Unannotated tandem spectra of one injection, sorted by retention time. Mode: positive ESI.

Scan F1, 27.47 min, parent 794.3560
183.9720:999;526.3540:144;508.4100:82

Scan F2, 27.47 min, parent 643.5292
643.5320:999;289.1730:197;337.3240:175;625.4760:145;81.0110:98;363.1711:93;339.2740:85;95.0150:81;207.1950:72;189.1800:72;107.1101:71;551.4320:69;123.1450:68;119.1100:68;120.8710:68;97.0040:68;531.4760:65;345.2090:62

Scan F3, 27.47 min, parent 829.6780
184.1140:999;648.5521:543;772.6440:255;185.0120:251;146.9520:99;86.0220:87;186.2260:63

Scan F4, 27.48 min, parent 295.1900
225.1010:999;90.9790:222;73.0101:218;227.0760:186;57.0581:101;221.1040:42

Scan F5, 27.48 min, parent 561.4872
279.3020:999;505.4091:677;95.1170:652;97.0680:510;109.0400:383;83.0731:372;121.1200:284;66.9820:282;71.0060:276;135.1110:267;81.0161:266;68.9820:246;123.0780:235;93.0711:195;84.9831:171;149.1150:170;263.2340:159;137.0501:148

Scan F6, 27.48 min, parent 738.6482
184.0710:999;552.4141:180;608.4470:163;185.0251:148;613.6250:115;496.2760:103;664.5610:96;186.0880:89;146.9850:88;551.4140:76;607.4810:67;591.5770:55;495.3241:54

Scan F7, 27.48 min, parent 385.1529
226.9971:999;225.0380:553;301.0011:378;331.1440:363;226.1450:345;223.1000:335;239.0380:308;221.1221:273;298.0180:233;241.2010:216;99.1291:215;149.0350:210;150.9480:209;162.0311:203;73.0451:197;299.1060:189;90.9741:187;166.8410:181

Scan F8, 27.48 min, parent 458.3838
127.1410:999;181.0610:416;308.3640:404;202.9780:239;402.2020:190;185.1171:180;109.0370:161;199.1090:160;88.0760:154;152.9851:144;139.0651:119;311.3121:87;242.2080:82;441.2921:72;401.2740:67;85.0440:60;309.2290:59;387.2560:59

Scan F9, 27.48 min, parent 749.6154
184.1201:999;185.0390:319;625.5950:230;186.0820:194;146.9890:142;603.5380:67;86.0731:49

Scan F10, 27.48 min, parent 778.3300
386.2850:999;387.2631:637;385.3150:448;389.3351:344;184.0611:287;393.3280:275;392.3420:201;394.3040:142;93.1011:124;95.1190:122;81.0760:102;295.3690:100;91.0250:95;390.3340:94;79.0181:92;185.1071:87;121.1541:84;294.3600:76

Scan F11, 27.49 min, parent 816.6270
757.5900:999;183.9901:591;633.5850:474;146.9780:322;185.0670:231;186.0520:216;86.1151:188;307.3470:125;611.6430:58;187.0641:46

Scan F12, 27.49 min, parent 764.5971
184.0921:999;102.1421:461;185.0910:293;186.0580:222;387.2840:138;623.5840:94;551.4531:80;607.4041:69;764.5870:66;663.4510:58;86.1161:50;187.0090:49

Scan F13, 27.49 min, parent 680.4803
609.4230:999;553.3370:990;665.4910:615;496.2881:459;497.3400:430;552.3181:415;608.4580:237;264.3160:118;184.1091:87;664.5690:73;495.3690:58;552.8640:56;496.8080:49;609.8911:49;609.0220:45;283.2231:44

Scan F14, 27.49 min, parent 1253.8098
264.2710:999;602.5460:457;620.7140:247;590.7881:165;273.9640:162;184.0951:159;602.9020:154;252.2450:126;236.2100:98;166.9420:86;232.0490:74;366.3801:59;204.0590:50;621.1340:49;282.2440:49;491.7740:49;256.1600:44;1194.9290:43

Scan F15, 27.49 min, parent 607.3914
495.3260:999;551.3350:511;439.2740:262;383.1810:52

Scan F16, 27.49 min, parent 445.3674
203.0970:999;359.0940:704;204.1301:628;185.0661:327;149.0361:188;139.0980:180;71.0230:175;186.0990:160;73.0001:152;340.9431:147;90.9960:144;56.9800:115;167.0441:111;389.2031:110;121.0780:82;324.9900:64;140.0070:50;225.0140:47

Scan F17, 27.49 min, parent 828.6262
184.0580:999;645.5211:382;828.6210:140;185.0370:121;86.0440:96;769.5220:88;186.1590:72;147.0130:53

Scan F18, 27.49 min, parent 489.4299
151.0340:999;105.0270:672;83.0780:546;191.0320:499;167.0850:489;223.1260:374;123.0800:367;97.0450:329;69.0920:298;411.1431:271;471.4141:251;71.0091:251;415.3911:246;111.0600:221;56.9880:218;177.0071:209;433.4010:183;321.2100:180

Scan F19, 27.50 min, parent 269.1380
57.0150:999;99.1020:853;99.9981:489;71.0290:444;54.9820:358;158.1261:250;88.0130:185;58.0320:168;82.9891:163;69.0240:162;98.1280:156;227.9550:149;81.0120:148;252.2280:145;200.0671:131;146.1831:121;197.0080:114;94.9940:109

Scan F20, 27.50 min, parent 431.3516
166.9840:999;165.0610:866;166.0621:519;207.1100:282;193.1470:215;361.0080:205;177.0501:201;56.9661:182;71.0550:170;85.1000:167;73.1021:162;148.9731:142;179.0060:141;97.0360:139;151.0770:137;413.3721:132;191.1680:129;163.0280:125

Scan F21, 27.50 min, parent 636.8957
307.3401:999;340.2321:526;95.1071:495;97.1040:478;81.0271:392;339.3200:361;121.1230:349;78.9690:312;93.0390:303;68.9861:300;83.0880:285;67.0301:269;109.0830:240;135.0780:236;600.5860:203;553.9611:191;337.3210:174;91.0481:166

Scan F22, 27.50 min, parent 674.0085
465.8620:999;381.7901:954;314.2850:935;549.9850:632;507.8850:601;423.7670:554;522.8780:449;353.9330:439;438.8050:411;424.1120:399;481.0091:394;508.2390:370;602.9010:199;380.6701:191;522.5540:189;483.8121:148;545.1420:145;523.8820:144

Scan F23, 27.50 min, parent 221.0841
148.9700:999;91.1141:170;72.9830:149;208.9680:86;75.0001:65;176.9451:64;95.0340:51;56.9740:49

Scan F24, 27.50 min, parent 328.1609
239.0891:999;220.9821:956;98.9820:323;225.1191:286;233.8801:248;57.0050:230;252.0520:191;152.9660:155;230.0291:126;153.8990:125;232.9600:103;90.9560:101;229.0381:94;73.0430:89;71.0420:82;69.0151:79;100.0140:78;95.1071:69

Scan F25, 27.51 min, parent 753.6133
184.0710:999;185.0310:287;186.0650:109;570.6300:108;86.0960:41

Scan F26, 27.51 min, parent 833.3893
650.5320:999;183.9940:799;774.4301:245;146.9900:176;774.7781:176;649.5970:156;628.6641:102;185.0850:77;314.2721:63

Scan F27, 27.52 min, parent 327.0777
221.0450:999;239.0260:970;225.0610:378;98.9690:268;233.9950:250;154.0610:191;230.1310:132;72.9430:119;252.0880:106;56.9241:87;227.1881:72;229.0600:70;91.0190:67;89.1271:65;152.8230:55;238.0640:55;215.1430:51;84.9561:49

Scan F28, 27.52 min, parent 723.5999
184.0090:999;185.0181:399;186.0830:369;599.5450:286;146.9010:200;577.5200:157;664.4451:78;608.3880:63;86.0000:52;540.4351:43;187.0800:43

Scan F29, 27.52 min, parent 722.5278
184.0730:999;185.0401:315;186.0090:119

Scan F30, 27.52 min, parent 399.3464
267.1960:999;249.2040:927;88.0791:759;277.2380:706;56.9380:547;129.0591:523;199.1340:424;357.0491:420;111.0640:376;165.1571:354;70.9790:332;311.3461:316;100.9630:298;221.0830:293;85.0061:278;372.9100:267;239.0580:257;102.0650:245

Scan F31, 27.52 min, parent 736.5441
184.0110:999;185.1171:289;607.4070:278;663.4960:221;551.3491:217;495.3061:113;186.0231:111;74.1051:77

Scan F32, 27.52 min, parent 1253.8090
184.0560:999;264.1300:902;622.7940:354;621.7060:338;603.5690:242;604.6940:207;651.9011:191;784.8420:181;602.5710:160;275.0341:148;274.1370:141;515.8151:137;605.7350:137;127.0750:133;577.6790:124;1006.4490:123;932.6000:121;293.3541:119

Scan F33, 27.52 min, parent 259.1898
217.1561:999;175.0990:718;56.9800:707;111.1311:668;129.0071:658;122.9561:640;101.0910:573;71.0830:511;189.0930:496;68.9980:456;161.2101:447;199.1541:408;83.0591:396;173.0570:376;185.0740:356;241.1021:353;99.0710:332;170.9881:282

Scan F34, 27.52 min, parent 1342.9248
607.3730:999;184.1071:490;663.4321:372;495.2250:286;551.2430:268;842.2540:195;551.5990:182;1169.2860:113;709.5021:111;808.3550:95;184.7910:93;577.4891:84;846.6660:84;723.4470:84;463.7060:77;775.7870:75;490.9710:73;162.9220:71

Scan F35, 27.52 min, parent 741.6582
184.0531:999;600.5170:424;682.4550:295;185.0820:261;186.1080:260;364.2940:148;495.1510:113;86.0880:107;146.8600:105;313.2320:91;314.2990:79;338.2580:77;558.5520:67;71.0160:60;618.8911:55;510.1240:53;536.3600:52;363.2630:51

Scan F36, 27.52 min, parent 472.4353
231.1561:999;88.0120:549;356.8761:539;213.0950:506;290.9451:361;210.1900:313;56.9440:303;416.4201:285;89.0840:263;228.9370:236;207.2141:230;409.4371:221;225.9850:218;401.1651:213;356.4110:201;419.3230:197;193.2120:187;139.1290:183

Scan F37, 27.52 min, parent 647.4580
535.4291:999;591.4611:686;184.1060:99;629.6710:74;479.2740:68;283.3011:40

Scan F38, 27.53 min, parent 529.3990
183.9940:999;104.1270:776;511.4360:217;86.0880:79

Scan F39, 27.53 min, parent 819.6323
636.6540:999;184.0331:679;760.6630:527;86.0990:116;184.9910:80;146.9650:69

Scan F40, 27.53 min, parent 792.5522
184.0300:999;315.3051:902;314.3210:516;775.4070:275;733.6130:206;651.5580:84;86.1060:81;146.9881:78;609.6071:59

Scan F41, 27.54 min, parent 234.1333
56.9230:999;179.0511:901;122.9760:88;217.2121:58;95.0711:57;189.0390:57;175.0640:46;161.1540:44;109.0730:44;147.1061:43;101.0620:41;105.0480:41;81.0181:41

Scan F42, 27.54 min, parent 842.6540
184.0130:999;783.5560:255;659.5181:208;185.0710:130;186.0810:107;146.8681:83;306.0100:51

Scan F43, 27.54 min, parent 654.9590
554.9820:999;512.8881:726;527.8720:598;470.9571:593;443.7520:375;428.8820:246;582.0700:181;559.6490:168;402.1331:166;485.8720:160;391.8660:135;586.8180:128;402.7260:118;81.0960:116;516.9110:111;358.9501:108;510.6120:106;485.4320:104

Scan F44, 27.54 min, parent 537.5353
537.5391:999;282.1750:915;299.2350:745;281.2990:508;85.0340:503;71.0161:398;300.0331:302;56.9910:286;81.0280:133;95.0760:89;481.4680:84;97.0920:71;69.0910:62;104.0660:54;416.1970:53;411.6640:53;412.0170:51;383.4691:47

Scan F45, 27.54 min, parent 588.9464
356.7640:999;440.7300:540;455.8630:356;398.7100:304;413.7331:254;372.0300:235;482.9270:202;399.0970:150;372.7320:121;370.6771:120;398.1971:118;397.8200:99;483.3331:97;355.7551:94;356.3250:91;498.1631:86;396.7620:86;439.8391:84

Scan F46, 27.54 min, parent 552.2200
498.2510:999;385.9821:647;223.1161:628;240.9601:584;354.9320:536;442.2310:528;497.2390:520;469.8850:364;385.0231:299;441.2160:275;357.7830:275;356.8090:229;227.1270:218;371.2260:207;220.9610:196;299.3180:185;240.0460:175;428.1860:170

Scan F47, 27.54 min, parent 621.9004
497.9240:999;455.7591:982;413.4870:636;539.8531:628;470.7760:604;540.1660:562;512.6201:507;264.3260:482;469.7940:403;428.8481:388;579.9161:349;413.9630:316;456.2560:307;512.9531:304;400.3360:240;515.9391:235;496.7261:210;442.6740:207

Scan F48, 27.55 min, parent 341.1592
91.0431:999;73.0340:988;99.0130:972;324.9780:361;56.9970:147;54.9141:146;85.0030:108;95.1140:104;81.1110:96;83.0511:73;323.1790:70;109.0780:68;69.0731:64;74.9180:47;111.0111:45;66.9170:41

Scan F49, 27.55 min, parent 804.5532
622.5920:999;184.1091:455;746.5281:380;608.3920:219;552.3460:207;664.5760:201;496.3011:171;621.5900:148;147.1071:135;314.3420:134;551.3901:108;600.6130:100;184.9841:98;495.2560:51

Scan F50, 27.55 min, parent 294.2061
221.0710:999;161.0530:446;294.2020:302;56.9670:291;203.1550:282;165.1000:156;157.0111:115;171.1240:114;100.9640:103;122.9550:89;178.9630:67;175.0350:60;123.9720:57;164.1320:51;102.0420:45;276.1400:44;149.0670:41

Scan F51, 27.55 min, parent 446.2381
99.0520:999;360.0060:871;204.1080:415;73.0080:321;203.1741:313;359.1200:306;91.0500:239;149.0990:205;342.0450:191;205.0981:185;167.0571:147;168.0231:124;390.2531:114;139.1310:109;186.0480:109;358.6510:97;140.0610:88;325.9490:86

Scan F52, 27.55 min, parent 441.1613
99.1220:999;385.1381:990;352.1060:429;329.1841:381;328.0750:281;159.0160:208;384.0301:189;381.3400:154;56.9540:119;290.1801:115;265.1641:92;291.1130:87;126.0961:85;111.0310:73;423.4791:73;356.6540:70;127.0871:63;81.0700:61

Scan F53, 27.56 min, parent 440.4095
384.1310:999;328.0771:464;327.1170:226;383.1610:177;290.0920:107;346.2031:85;289.0771:82;56.9281:75;340.3370:46;316.3250:40

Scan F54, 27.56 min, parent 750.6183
184.0450:999;185.1810:403;186.0990:400;361.3380:312;663.4540:260;626.5720:206;146.9780:199;390.2711:197;607.4750:183;387.3070:166;187.0880:99;551.3870:98;604.6141:89;364.2830:78;95.0800:64;203.2240:63;118.9830:60;81.0641:55

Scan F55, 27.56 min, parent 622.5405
587.5460:999;325.3020:565;337.3000:552;183.9621:114;95.0740:96;109.1181:74;566.2300:67;265.2921:64;510.2701:59;123.1261:58;97.0140:50;80.9971:49;121.1140:49;400.3410:45;137.1360:43;414.7490:43;386.6561:41;604.4570:41

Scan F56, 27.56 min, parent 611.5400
279.2501:999;97.1111:546;95.0940:536;81.0581:457;69.0270:443;121.1031:382;83.0890:348;67.0130:317;93.0600:280;555.3580:248;109.0650:236;107.1121:220;78.9711:216;135.1221:209;71.0870:171;499.2900:170;105.0771:132;91.0661:128

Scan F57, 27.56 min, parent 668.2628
355.1140:999;299.0730:449;223.0910:366;369.1400:323;371.1170:247;167.0161:186;149.0500:183;429.0770:143;359.0270:138;285.0670:123;224.9881:116;570.4380:101;297.1190:83;91.0360:70;264.2610:70;555.1940:63;73.0161:57;311.2151:54

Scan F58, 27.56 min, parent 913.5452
184.0291:999;506.3161:700;528.4410:413;86.0220:380;242.1140:269;285.8030:238;352.0410:213;241.7550:167;281.9460:149;580.2220:139;304.1490:127;629.3790:119;219.9040:116;562.1370:115;507.4151:104;584.1960:101;609.3000:99;286.1481:98

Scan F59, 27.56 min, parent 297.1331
227.0080:999;57.0461:389;225.0701:326;91.0910:262;283.0410:258;69.0240:223;83.0000:184;85.0830:167;97.0860:166;72.8950:166;81.0530:155;229.0060:154;95.0770:147;281.0140:132;111.0490:131;133.1190:127;226.0880:122;71.0290:121

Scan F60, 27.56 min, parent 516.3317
102.1411:999;119.0070:308;355.3871:255;85.0480:136;327.1340:127;127.0890:122;88.0520:99;404.2370:89;460.3741:87;355.0800:80;415.2751:62;457.2460:55;89.1170:52;391.1771:48;281.2201:42;403.2330:42;225.1211:42;341.3070:41

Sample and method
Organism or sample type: Homo sapiens
Mass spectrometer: Orbitrap Eclipse
Material: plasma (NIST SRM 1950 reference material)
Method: MS/MS in quadrupole linear ion trap
Project: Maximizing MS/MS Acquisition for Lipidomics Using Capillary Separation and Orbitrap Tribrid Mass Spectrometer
